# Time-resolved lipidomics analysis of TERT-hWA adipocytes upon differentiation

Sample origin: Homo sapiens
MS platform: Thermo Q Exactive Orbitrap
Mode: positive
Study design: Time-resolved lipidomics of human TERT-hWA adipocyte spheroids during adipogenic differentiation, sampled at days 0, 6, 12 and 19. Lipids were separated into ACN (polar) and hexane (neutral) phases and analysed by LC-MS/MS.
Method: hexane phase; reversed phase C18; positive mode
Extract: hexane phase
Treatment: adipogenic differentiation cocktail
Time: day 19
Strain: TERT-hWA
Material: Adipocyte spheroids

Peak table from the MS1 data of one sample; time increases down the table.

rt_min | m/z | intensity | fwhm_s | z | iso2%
15.71 | 773.6059 | 1.6e5 | 13 | - | -
15.71 | 796.6822 | 1.1e5 | 11 | - | -
15.71 | 847.7398 | 6.6e4 | 24 | - | -
15.71 | 442.3035 | 5.2e4 | 38 | - | -
15.71 | 557.4461 | 4.0e4 | 21 | - | -
15.75 | 394.3018 | 6.2e4 | 30 | - | -
15.80 | 727.5861 | 1.2e5 | 19 | - | -
15.80 | 723.6338 | 9.4e4 | 16 | - | -
15.80 | 538.8005 | 5.1e4 | 43 | - | -
15.80 | 269.0745 | 4.8e4 | 40 | - | -
15.80 | 332.8401 | 4.3e4 | 40 | - | -
15.89 | 549.4885 | 1.4e5 | 16 | - | -
15.89 | 821.7230 | 1.3e5 | 11 | - | -
15.89 | 408.9176 | 5.8e4 | 172 | - | -
15.89 | 276.8787 | 5.3e4 | 118 | - | -
15.89 | 285.2982 | 5.0e4 | 102 | - | -
15.89 | 455.3140 | 3.7e4 | 13 | - | -
15.93 | 812.7345 | 2.6e5 | 13 | 1 | -
15.93 | 815.6742 | 1.7e5 | 32 | 1 | -
15.93 | 810.7189 | 1.5e5 | 30 | 1 | -
15.93 | 675.5548 | 8.3e4 | 24 | - | -
15.93 | 262.1652 | 5.7e4 | 242 | - | -
15.93 | 285.2427 | 4.8e4 | 40 | - | -
15.98 | 791.6959 | 1.7e5 | 27 | 1 | -
15.98 | 893.7223 | 1.5e5 | 62 | 1 | -
16.02 | 888.7659 | 1.4e5 | 107 | 1 | -
16.02 | 377.3267 | 4.8e4 | 70 | - | -
16.02 | 456.2303 | 4.4e4 | 38 | - | -
16.07 | 1009.3115 | 2.3e5 | 11 | 1 | 58
16.07 | 1008.3103 | 2.3e5 | 11 | - | -
16.07 | 857.6632 | 1.8e5 | 19 | 1 | -
16.07 | 443.3347 | 8.0e4 | 349 | - | -
16.11 | 883.6781 | 1.7e5 | 32 | 1 | -
16.11 | 895.8140 | 6.1e4 | 16 | - | -
16.11 | 299.2582 | 4.7e4 | 51 | - | -
16.11 | 260.1939 | 4.6e4 | 56 | - | -
16.16 | 332.2063 | 5.6e4 | 335 | - | -
16.16 | 429.2615 | 4.7e4 | 38 | - | -
16.16 | 974.8134 | 4.3e4 | 16 | - | -
16.20 | 793.6328 | 2.4e5 | 29 | 1 | -
16.20 | 529.4622 | 8.4e4 | 16 | - | -
16.20 | 349.0604 | 5.8e4 | 107 | - | -
16.20 | 460.3059 | 4.2e4 | 27 | - | -
16.25 | 1105.8633 | 1.0e5 | 21 | 1 | -
16.25 | 715.6517 | 5.6e4 | 19 | - | -
16.25 | 715.5196 | 5.4e4 | 16 | - | -
16.25 | 816.7099 | 5.3e4 | 16 | - | -
16.25 | 366.2643 | 5.1e4 | 43 | - | -
16.25 | 439.8723 | 4.4e4 | 32 | - | -
16.29 | 794.7236 | 2.0e5 | 21 | 1 | -
16.29 | 780.7080 | 1.1e5 | 21 | 1 | -
16.29 | 344.8659 | 1.1e5 | 511 | - | -
16.29 | 437.3627 | 8.8e4 | 19 | - | -
16.29 | 750.7940 | 8.7e4 | 505 | - | -
16.29 | 878.7809 | 5.0e4 | 27 | - | -
16.29 | 296.2435 | 4.5e4 | 40 | - | -
16.33 | 647.5592 | 1.6e5 | 19 | 1 | -
16.33 | 820.7396 | 8.1e4 | 11 | - | -
16.33 | 393.2881 | 5.3e4 | 37 | - | -
16.33 | 322.2226 | 5.1e4 | 341 | - | -
16.33 | 606.7875 | 4.5e4 | 19 | - | -
16.33 | 476.9051 | 4.3e4 | 21 | - | -
16.33 | 557.4461 | 4.1e4 | 16 | - | -
16.38 | 490.8698 | 1.5e5 | 454 | - | -
16.38 | 642.6040 | 1.0e5 | 16 | - | -
16.38 | 265.1801 | 5.1e4 | 75 | - | -
16.38 | 332.3315 | 4.5e4 | 62 | - | -
16.42 | 814.6932 | 1.1e5 | 46 | - | -
16.42 | 616.8162 | 9.0e4 | 711 | - | -
16.42 | 465.3776 | 5.5e4 | 378 | - | -
16.47 | 411.3470 | 8.7e4 | 19 | - | -
16.47 | 850.7529 | 5.2e4 | 21 | - | -
16.47 | 289.1414 | 5.2e4 | 67 | - | -
16.47 | 497.4251 | 4.8e4 | 129 | - | -
16.47 | 604.7907 | 4.7e4 | 94 | - | -
16.47 | 283.2264 | 4.3e4 | 51 | - | -
16.51 | 274.2015 | 4.4e4 | 21 | - | -
16.51 | 253.1422 | 4.2e4 | 24 | - | -
16.56 | 331.2231 | 6.1e4 | 440 | - | -
16.56 | 271.2271 | 4.8e4 | 27 | - | -
16.56 | 276.1195 | 4.5e4 | 21 | - | -
16.60 | 911.7085 | 5.6e4 | 24 | - | -
16.65 | 384.2079 | 6.9e4 | 432 | - | -
16.65 | 810.7190 | 4.6e4 | 11 | - | -
16.65 | 311.1470 | 4.4e4 | 19 | - | -
16.65 | 268.1757 | 4.3e4 | 24 | - | -
16.69 | 745.5754 | 2.7e5 | 13 | 1 | -
16.69 | 752.6776 | 2.0e5 | 16 | 1 | -
16.69 | 415.2727 | 7.3e4 | 110 | - | -
16.69 | 816.7103 | 6.4e4 | 11 | - | -
16.73 | 920.3130 | 2.5e5 | 11 | 1 | 66
16.73 | 338.2692 | 4.4e4 | 29 | - | -
16.78 | 737.5744 | 2.4e5 | 13 | 1 | -
16.78 | 732.6177 | 1.9e5 | 13 | 1 | -
16.78 | 913.7268 | 1.2e5 | 35 | 1 | -
16.78 | 703.5856 | 1.1e5 | 19 | - | -
16.78 | 752.7908 | 5.8e4 | 242 | - | -
16.82 | 698.6303 | 1.6e5 | 24 | 1 | -
16.82 | 920.8268 | 8.5e4 | 62 | - | -
16.82 | 299.1469 | 6.8e4 | 164 | - | -
